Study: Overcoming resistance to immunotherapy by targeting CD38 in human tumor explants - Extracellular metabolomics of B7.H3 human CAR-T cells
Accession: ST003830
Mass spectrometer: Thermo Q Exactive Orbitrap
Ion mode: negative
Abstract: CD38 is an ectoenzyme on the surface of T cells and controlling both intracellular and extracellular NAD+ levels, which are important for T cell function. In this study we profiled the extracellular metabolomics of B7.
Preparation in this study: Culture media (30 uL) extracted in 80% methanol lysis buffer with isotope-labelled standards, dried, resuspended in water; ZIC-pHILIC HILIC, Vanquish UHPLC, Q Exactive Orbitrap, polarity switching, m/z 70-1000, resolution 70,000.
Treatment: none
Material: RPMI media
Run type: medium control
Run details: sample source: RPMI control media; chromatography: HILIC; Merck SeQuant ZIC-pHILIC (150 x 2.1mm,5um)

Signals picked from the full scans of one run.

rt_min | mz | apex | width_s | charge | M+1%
3.12 | 165.078 | 8.6e5 | 14 | - | -
3.12 | 365.081 | 6.2e5 | 17 | - | -
3.12 | 357.061 | 4.5e5 | 16 | - | -
3.12 | 777.182 | 4.0e5 | 8 | 1 | 49
3.12 | 293.106 | 3.3e5 | 18 | - | -
3.14 | 245.093 | 4.7e5 | 16 | - | -
3.14 | 205.035 | 4.6e5 | 25 | - | -
3.16 | 253.046 | 1.2e6 | 27 | - | -
3.16 | 682.210 | 9.3e5 | 13 | 1 | 30
3.16 | 357.050 | 2.6e5 | 15 | - | -
3.18 | 176.038 | 1.8e6 | 18 | - | -
3.18 | 129.055 | 6.8e5 | 45 | - | -
3.18 | 161.045 | 6.1e5 | 20 | - | -
3.18 | 391.004 | 6.0e5 | 16 | 1 | 32
3.18 | 607.102 | 4.2e5 | 12 | - | -
3.19 | 729.089 | 2.6e6 | 13 | 1 | 39
3.19 | 328.151 | 1.4e6 | 30 | 1 | 20
3.19 | 88.264 | 5.9e5 | 16 | - | -
3.19 | 177.018 | 5.0e5 | 15 | - | -
3.19 | 872.198 | 4.4e5 | 12 | 1 | 57
3.19 | 181.025 | 3.0e5 | 14 | - | -
3.19 | 649.000 | 2.7e5 | 17 | - | -
3.19 | 251.067 | 2.6e5 | 16 | - | -
3.21 | 154.014 | 1.9e6 | 13 | 1 | 12
3.21 | 198.040 | 1.1e6 | 20 | - | -
3.21 | 110.024 | 6.7e5 | 16 | - | -
3.21 | 415.023 | 5.3e5 | 17 | - | -
3.21 | 123.902 | 4.6e5 | 36 | - | -
3.21 | 526.185 | 4.5e5 | 30 | - | -
3.23 | 353.031 | 1.2e6 | 17 | 1 | 21
3.23 | 307.057 | 4.3e5 | 20 | - | -
3.23 | 79.957 | 3.4e5 | 15 | - | -
3.25 | 705.160 | 1.3e6 | 15 | 1 | 40
3.25 | 256.046 | 3.8e5 | 24 | - | -
3.25 | 214.035 | 3.1e5 | 17 | - | -
3.25 | 285.025 | 2.9e5 | 16 | - | -
3.27 | 83.014 | 2.7e6 | 9 | 1 | 4
3.27 | 154.051 | 6.2e5 | 30 | 1 | 18
3.27 | 584.123 | 3.1e5 | 9 | - | -
3.29 | 226.018 | 3.5e5 | 12 | - | -
